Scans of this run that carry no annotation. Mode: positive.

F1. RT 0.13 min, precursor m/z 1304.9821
683.9487 (219), 685.9485 (147), 701.8489 (122), 701.9537 (999), 702.9606 (149), 703.9543 (570), 704.9910 (141), 711.9580 (144), 713.9584 (122), 1304.9673 (346)

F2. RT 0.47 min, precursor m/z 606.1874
126.0778 (126), 128.0451 (99), 131.0325 (51), 141.0176 (68), 159.0271 (60), 172.0717 (999), 173.0734 (82), 217.1172 (52), 348.1027 (855), 349.1026 (103)

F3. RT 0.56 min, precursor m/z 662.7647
121.0285 (264), 167.0338 (361), 186.0760 (321), 189.1243 (289), 204.0860 (453), 215.0558 (211), 270.1468 (229), 274.0915 (999), 292.1012 (420), 377.1994 (207)

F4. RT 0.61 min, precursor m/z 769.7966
126.0544 (258), 167.0343 (364), 196.0600 (226), 197.0442 (290), 204.0853 (330), 274.0920 (999), 275.0929 (288), 292.1011 (298), 405.1967 (764), 591.2604 (459)

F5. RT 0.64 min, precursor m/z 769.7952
138.0567 (156), 167.0345 (290), 186.0745 (181), 197.0487 (174), 204.0853 (256), 256.0788 (202), 274.0908 (999), 405.1975 (514), 454.2043 (134), 591.2737 (195)

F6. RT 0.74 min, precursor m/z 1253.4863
126.0542 (180), 186.0757 (316), 204.0862 (999), 274.0921 (743), 292.1024 (616), 306.1648 (406), 495.1813 (489), 509.2456 (240), 657.2352 (165), 800.3364 (280)

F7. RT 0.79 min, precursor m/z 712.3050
167.0339 (366), 197.0434 (257), 204.0857 (202), 215.0557 (183), 274.0914 (999), 275.0929 (181), 292.1019 (275), 476.2797 (681), 679.3615 (854), 680.3621 (364)

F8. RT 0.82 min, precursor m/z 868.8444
167.0331 (327), 186.0769 (195), 197.0442 (234), 204.0850 (381), 217.1181 (260), 274.0918 (999), 292.1017 (363), 555.2381 (367), 573.2513 (242), 789.3613 (310)

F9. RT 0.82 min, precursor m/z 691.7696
121.0287 (250), 144.0674 (230), 167.0326 (364), 186.0777 (214), 197.0453 (427), 204.0880 (545), 219.1338 (221), 274.0916 (999), 292.1002 (292), 435.2042 (390)

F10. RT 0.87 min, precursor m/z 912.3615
167.0322 (180), 197.0436 (227), 204.0868 (184), 256.0836 (128), 274.0912 (999), 275.0938 (135), 292.1031 (361), 660.2836 (227), 876.3913 (247), 877.3934 (172)

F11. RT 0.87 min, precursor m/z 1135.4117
138.0548 (329), 167.0341 (188), 168.0657 (426), 204.0869 (982), 256.0845 (193), 274.0916 (999), 275.0919 (166), 292.1008 (709), 366.1395 (863), 657.2361 (202)

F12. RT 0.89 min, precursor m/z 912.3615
167.0341 (167), 179.0336 (141), 197.0443 (168), 204.0871 (245), 256.0800 (146), 274.0917 (999), 292.1012 (391), 642.2694 (149), 660.2852 (318), 876.3943 (348)

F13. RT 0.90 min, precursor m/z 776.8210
167.0336 (292), 179.0349 (154), 197.0453 (270), 204.0859 (166), 215.0539 (141), 274.0912 (999), 292.1019 (292), 498.2518 (248), 605.3121 (265), 606.3149 (192)

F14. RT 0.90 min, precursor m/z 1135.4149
138.0551 (291), 168.0655 (394), 186.0764 (219), 204.0865 (999), 274.0921 (889), 275.0936 (190), 292.1010 (530), 366.1378 (854), 367.1424 (149), 657.2305 (199)

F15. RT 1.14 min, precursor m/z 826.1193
132.0807 (48), 146.0605 (53), 188.0704 (495), 189.0752 (91), 204.0908 (55), 205.0960 (140), 206.0979 (46), 274.0904 (43), 622.0278 (999), 623.0299 (179)

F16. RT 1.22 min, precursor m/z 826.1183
138.0598 (53), 146.0602 (96), 188.0289 (54), 188.0705 (514), 205.0970 (172), 206.1036 (51), 274.0891 (51), 621.8821 (43), 622.0286 (999), 623.0347 (200)

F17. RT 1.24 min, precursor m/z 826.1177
168.0666 (41), 188.0703 (566), 189.0735 (100), 205.0967 (166), 274.0929 (48), 540.0094 (73), 622.0260 (999), 622.9432 (39), 623.0256 (173), 624.0232 (39)

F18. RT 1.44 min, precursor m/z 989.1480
160.0422 (127), 174.0578 (110), 175.0864 (232), 191.0854 (127), 279.1163 (161), 307.1103 (514), 324.1368 (999), 325.1396 (170), 368.1264 (224), 622.0318 (96)

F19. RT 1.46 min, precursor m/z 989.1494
147.0920 (82), 174.0595 (101), 175.0858 (136), 191.0832 (162), 279.1152 (155), 307.1100 (466), 309.1069 (92), 324.1364 (999), 325.1387 (182), 368.1258 (205)

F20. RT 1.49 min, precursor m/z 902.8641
138.0537 (303), 163.0602 (351), 168.0660 (298), 186.0780 (230), 203.1021 (190), 204.0856 (999), 368.1931 (150), 588.2988 (298), 589.2822 (210), 791.3765 (329)

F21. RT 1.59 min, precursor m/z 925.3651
106.0656 (275), 174.0605 (280), 175.0858 (290), 204.0866 (424), 274.0921 (515), 292.1040 (364), 307.1095 (555), 324.1363 (999), 368.1260 (258), 534.2778 (688)

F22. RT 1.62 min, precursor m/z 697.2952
121.0273 (228), 167.0331 (291), 186.0770 (350), 197.0453 (296), 204.0856 (280), 228.1333 (163), 274.0911 (999), 292.1021 (313), 316.1346 (198), 446.2585 (280)

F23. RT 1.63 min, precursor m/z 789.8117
138.0536 (360), 167.0342 (321), 186.0797 (280), 197.0443 (458), 204.0870 (635), 274.0905 (999), 292.1043 (362), 344.1799 (355), 631.2922 (302), 632.2983 (212)

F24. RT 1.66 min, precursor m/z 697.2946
121.0281 (157), 167.0340 (272), 186.0762 (278), 197.0439 (249), 204.0859 (258), 247.1111 (138), 274.0904 (999), 275.0919 (143), 292.1006 (282), 316.1309 (181)

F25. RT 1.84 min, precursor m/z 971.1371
106.0654 (278), 160.0434 (174), 174.0547 (132), 192.0481 (181), 211.0724 (39), 333.0900 (37), 350.1154 (290), 351.1187 (56), 622.0287 (999), 623.0314 (138)

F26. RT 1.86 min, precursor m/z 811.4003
126.0540 (335), 144.0655 (202), 167.0341 (332), 186.0756 (477), 197.0437 (257), 204.0867 (698), 215.1389 (267), 274.0910 (999), 292.1019 (277), 751.4323 (273)

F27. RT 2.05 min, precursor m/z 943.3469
160.0429 (999), 161.0450 (54), 191.0811 (127), 337.2516 (36), 350.1156 (418), 351.1187 (70), 462.2650 (257), 463.2686 (56), 480.2766 (80), 498.2851 (56)

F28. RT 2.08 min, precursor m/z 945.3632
160.0431 (907), 191.0840 (137), 337.2488 (263), 338.2502 (153), 350.1182 (410), 462.2640 (999), 463.2677 (358), 464.2695 (130), 480.2735 (400), 498.2879 (240)

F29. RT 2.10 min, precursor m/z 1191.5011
319.2382 (113), 337.2556 (120), 462.2648 (472), 463.2720 (243), 480.2777 (999), 481.2780 (248), 498.2867 (182), 499.2893 (186), 516.2989 (104), 1031.5865 (132)

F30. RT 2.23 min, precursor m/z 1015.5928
337.2512 (169), 462.2660 (999), 463.2679 (291), 464.2690 (126), 480.2768 (488), 481.2781 (154), 482.2784 (67), 498.2884 (166), 499.2893 (66), 516.2965 (128)

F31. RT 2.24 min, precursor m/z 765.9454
126.0226 (105), 319.2427 (137), 337.2519 (457), 338.2558 (107), 462.2654 (999), 463.2685 (291), 464.2718 (108), 480.2757 (280), 481.2778 (86), 498.2844 (130)

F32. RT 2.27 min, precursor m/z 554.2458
120.0792 (155), 145.1002 (158), 148.0038 (158), 160.0416 (191), 184.0737 (182), 199.1420 (163), 267.1713 (235), 432.2754 (153), 516.2764 (188), 554.2446 (999)

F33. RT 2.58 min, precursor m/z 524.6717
106.0649 (526), 114.0373 (361), 160.0427 (999), 161.0466 (133), 163.0864 (143), 173.0702 (148), 191.0802 (129), 201.0656 (207), 259.0701 (252), 333.0898 (517)

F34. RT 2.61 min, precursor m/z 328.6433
208.0986 (324), 215.1090 (247), 217.1004 (271), 238.1103 (999), 239.1163 (241), 245.1163 (315), 257.1141 (259), 259.1133 (343), 268.1204 (739), 298.1315 (394)

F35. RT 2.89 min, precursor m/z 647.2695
190.0843 (110), 205.0962 (99), 255.1107 (95), 299.1379 (999), 300.1434 (203), 301.1195 (100), 327.1321 (127), 441.1642 (140), 443.1815 (142), 647.2700 (330)

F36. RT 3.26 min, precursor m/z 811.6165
104.1072 (184), 184.0737 (692), 476.3127 (73), 494.3236 (999), 495.3264 (244), 496.3303 (44)

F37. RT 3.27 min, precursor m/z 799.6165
104.1064 (280), 184.0733 (595), 185.0772 (55), 299.2570 (34), 464.3143 (97), 482.3228 (999), 483.3271 (245), 484.3304 (54)

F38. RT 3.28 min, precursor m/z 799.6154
104.1069 (188), 184.0737 (626), 185.0765 (39), 299.2576 (32), 464.3129 (85), 465.3180 (32), 482.3235 (999), 483.3264 (258), 484.3310 (32)

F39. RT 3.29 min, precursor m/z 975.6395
104.1066 (371), 184.0729 (658), 464.3133 (86), 476.3139 (85), 482.3225 (999), 483.3258 (313), 494.3235 (899), 495.3269 (283), 496.3273 (99), 975.6417 (182)

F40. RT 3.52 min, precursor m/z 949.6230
104.1069 (121), 184.0740 (439), 478.3294 (62), 496.3396 (999), 497.3429 (230), 498.3441 (52)

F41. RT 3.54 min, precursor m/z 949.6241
104.1070 (125), 184.0739 (360), 478.3280 (52), 496.3392 (999), 497.3423 (227), 498.3438 (37)

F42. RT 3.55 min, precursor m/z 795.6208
104.1065 (269), 184.0734 (703), 185.0771 (45), 478.3268 (98), 479.3312 (32), 496.3397 (999), 497.3423 (303), 498.3437 (63)

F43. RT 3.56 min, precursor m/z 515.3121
86.0964 (35), 104.1068 (377), 146.9820 (246), 164.9931 (31), 313.2730 (284), 415.2208 (30), 459.2471 (999), 460.2499 (114), 478.3290 (51)

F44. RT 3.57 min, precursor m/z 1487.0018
104.1065 (85), 184.0738 (95), 478.3284 (39), 496.3395 (999), 497.3425 (252), 498.3461 (49), 599.4375 (35), 991.6698 (514), 992.6738 (288), 993.6754 (81)

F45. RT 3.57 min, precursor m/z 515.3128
104.1068 (375), 146.9812 (261), 216.9782 (31), 313.2727 (262), 314.2764 (42), 415.2222 (34), 459.2472 (999), 460.2499 (151), 478.3273 (48)

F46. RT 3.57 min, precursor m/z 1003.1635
104.1070 (324), 184.0726 (374), 459.2462 (263), 496.3386 (999), 497.3416 (259), 508.3387 (71), 518.3202 (700), 519.3227 (246), 991.6680 (108), 992.6715 (82)

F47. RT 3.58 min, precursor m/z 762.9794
104.1064 (999), 184.0730 (214), 459.2457 (255), 478.3294 (168), 485.7704 (96), 496.3405 (84), 515.3115 (371), 515.8125 (178), 518.3206 (228), 762.9772 (140)

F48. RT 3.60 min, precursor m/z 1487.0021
104.1074 (72), 184.0737 (86), 496.3404 (999), 497.3430 (214), 498.3458 (34), 991.6717 (557), 992.6752 (288), 993.6780 (71)

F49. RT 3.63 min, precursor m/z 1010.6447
104.1066 (465), 184.0735 (40), 459.2478 (376), 460.2508 (59), 496.3386 (99), 510.3529 (51), 515.3119 (39), 518.3212 (999), 519.3262 (194), 1010.6464 (65)

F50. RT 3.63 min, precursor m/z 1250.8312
104.1061 (306), 184.0733 (374), 459.2476 (127), 496.3401 (999), 497.3419 (412), 518.3221 (611), 519.3222 (174), 991.6674 (270), 992.6719 (130), 1013.6493 (193)

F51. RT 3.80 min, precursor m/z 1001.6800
104.1072 (191), 184.0731 (317), 480.3435 (400), 481.3483 (113), 482.3560 (80), 504.3431 (44), 522.3541 (999), 523.3563 (233), 524.3596 (56), 1001.6879 (69)

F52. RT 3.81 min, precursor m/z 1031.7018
104.1073 (263), 184.0735 (684), 492.3406 (53), 504.3456 (64), 510.3545 (983), 511.3567 (264), 522.3541 (999), 523.3573 (286), 524.3629 (65), 1031.7012 (211)

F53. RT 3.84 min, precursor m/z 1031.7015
104.1068 (345), 184.0739 (622), 492.3437 (52), 504.3414 (65), 510.3546 (979), 511.3590 (190), 522.3546 (999), 523.3568 (313), 524.3621 (73), 1031.7015 (252)

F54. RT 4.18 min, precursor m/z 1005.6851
104.1071 (94), 184.0733 (999), 185.0762 (71), 506.3601 (53), 524.3700 (951), 525.3724 (257), 526.3773 (52)

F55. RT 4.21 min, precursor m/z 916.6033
104.1069 (222), 184.0733 (755), 185.0757 (49), 506.3619 (83), 524.3705 (999), 525.3729 (244), 526.3766 (86)

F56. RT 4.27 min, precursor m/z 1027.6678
104.1063 (239), 184.0741 (43), 487.2794 (290), 488.2823 (103), 524.3708 (115), 546.3518 (999), 547.3547 (294), 548.3574 (44)

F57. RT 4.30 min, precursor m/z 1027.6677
86.0976 (38), 104.1070 (271), 184.0744 (78), 487.2766 (393), 488.2848 (65), 524.3703 (152), 525.3766 (55), 546.3503 (999), 547.3571 (236), 548.3595 (45)

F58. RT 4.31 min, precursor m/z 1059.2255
104.1061 (394), 184.0726 (390), 487.2773 (255), 506.3587 (92), 524.3694 (999), 525.3720 (322), 546.3526 (796), 547.3532 (300), 1047.7299 (170), 1048.7321 (120)

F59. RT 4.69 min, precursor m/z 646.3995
165.0913 (39), 166.0948 (35), 199.0212 (129), 469.3639 (999), 470.3685 (316), 471.3725 (69), 627.3849 (41), 646.3997 (73)

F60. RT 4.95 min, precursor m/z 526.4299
89.0608 (125), 104.1072 (405), 125.0009 (177), 133.0872 (219), 177.1119 (127), 184.0733 (999), 185.0784 (151), 327.1996 (107), 341.3073 (120), 465.2352 (90)

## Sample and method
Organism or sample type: Mus musculus
Acquired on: impact
Sample: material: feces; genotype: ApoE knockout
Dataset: ApoE-Knockout Mice Hypoxia Antibiotics
Keywords: Fecal, Mouse, Hypoxia
